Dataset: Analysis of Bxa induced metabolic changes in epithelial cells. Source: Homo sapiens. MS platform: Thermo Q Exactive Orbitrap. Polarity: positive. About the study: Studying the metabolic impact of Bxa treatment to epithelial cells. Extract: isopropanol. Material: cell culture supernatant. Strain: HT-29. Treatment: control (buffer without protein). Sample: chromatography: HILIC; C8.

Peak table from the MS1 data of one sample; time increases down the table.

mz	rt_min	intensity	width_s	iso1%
645.466	6.31	2.1e4	4	91
303.884	6.32	1.3e5	2	-
275.009	6.32	1.1e5	2	-
494.812	6.32	1.0e5	2	-
184.986	6.32	6.6e4	2	-
159.969	6.32	4.4e4	2	-
158.961	6.32	4.1e4	2	-
471.796	6.32	3.9e4	2	-
139.988	6.32	3.5e4	2	-
113.964	6.32	3.3e4	2	-
299.889	6.32	3.1e4	2	-
279.988	6.32	2.8e4	3	-
143.959	6.32	2.6e4	2	-
444.223	6.33	2.6e4	4	-
421.233	6.33	2.0e4	9	-
118.086	6.33	6.0e4	92	-
397.081	6.34	1.3e5	15	16
355.202	6.34	3.0e4	4	27
307.100	6.34	2.5e4	6	-
353.130	6.34	2.3e4	5	-
419.063	6.34	6.5e4	15	-
681.495	6.34	5.3e4	4	70
245.075	6.35	4.0e4	4	-
158.027	6.35	9.3e4	32	-
281.096	6.35	3.8e4	16	-
154.086	6.35	3.4e4	6	-
523.855	6.35	2.9e4	20	-
494.812	6.37	5.8e4	2	-
284.165	6.37	4.5e4	3	21
198.149	6.38	2.7e4	26	-
188.164	6.38	1.9e4	4	-
476.307	6.38	1.7e5	4	23
165.113	6.38	5.6e4	19	-
481.262	6.38	3.5e4	3	22
477.021	6.38	2.5e4	13	-
578.375	6.38	2.2e4	4	-
160.076	6.39	2.0e5	4	11
177.102	6.39	3.5e4	4	-
353.131	6.39	2.0e4	6	-
141.959	6.40	1.9e5	2	-
182.985	6.40	8.0e4	2	-
159.969	6.40	3.4e4	2	-
113.964	6.40	3.0e4	2	-
299.889	6.40	3.0e4	6	-
453.344	6.40	2.2e4	3	22
199.108	6.42	2.9e4	20	-
138.091	6.43	3.8e4	6	11
444.223	6.44	2.6e4	4	20
667.479	6.44	2.4e4	4	78
703.508	6.44	3.5e4	6	87
125.986	6.44	2.4e4	33	-
83.060	6.45	3.8e4	18	-
408.788	6.45	3.5e4	2	-
385.379	6.45	4.7e4	3	26
152.071	6.46	1.2e5	4	-
163.133	6.46	1.1e5	60	10
371.316	6.46	4.9e4	30	-
228.069	6.46	1.9e4	37	-
504.296	6.48	3.3e4	3	33
500.839	6.48	2.3e4	20	-
185.115	6.48	2.0e4	19	-
74.096	6.49	1.2e5	20	-
296.046	6.49	7.6e4	14	-
313.882	6.49	2.8e4	11	-
171.149	6.50	1.4e5	6	9
203.081	6.50	1.2e5	91	-
156.138	6.50	8.0e4	2	-
494.812	6.51	8.9e4	5	11
471.796	6.51	3.6e4	4	12
139.988	6.51	3.4e4	5	-
130.086	6.51	2.5e4	30	-
214.144	6.51	2.4e4	20	-
171.149	6.52	1.4e5	2	-
74.096	6.52	1.3e5	5	5
172.133	6.52	4.9e4	15	-
689.492	6.52	2.2e4	4	61
229.155	6.52	2.1e4	17	-
157.097	6.52	4.4e4	14	-
335.106	6.52	2.6e4	15	-
146.081	6.52	2.6e4	32	-
243.099	6.52	1.9e4	3	-
348.138	6.53	7.7e4	3	20
100.112	6.53	3.0e4	12	-
101.071	6.53	5.5e4	10	-
128.107	6.53	3.1e4	47	-
725.521	6.54	2.6e4	4	89
286.176	6.54	2.3e4	7	-
141.959	6.54	1.0e5	2	-
182.985	6.54	4.1e4	3	-
170.077	6.55	2.6e4	4	-
170.085	6.56	2.9e4	6	-
303.884	6.56	1.9e5	1	-
236.939	6.56	1.6e5	11	-
184.986	6.56	5.3e4	11	-
158.961	6.56	4.9e4	2	-
186.956	6.56	2.9e4	2	-
170.085	6.56	2.9e4	4	-
254.949	6.56	2.6e4	11	-
186.981	6.56	2.5e4	7	-
301.889	6.56	2.5e4	1	-
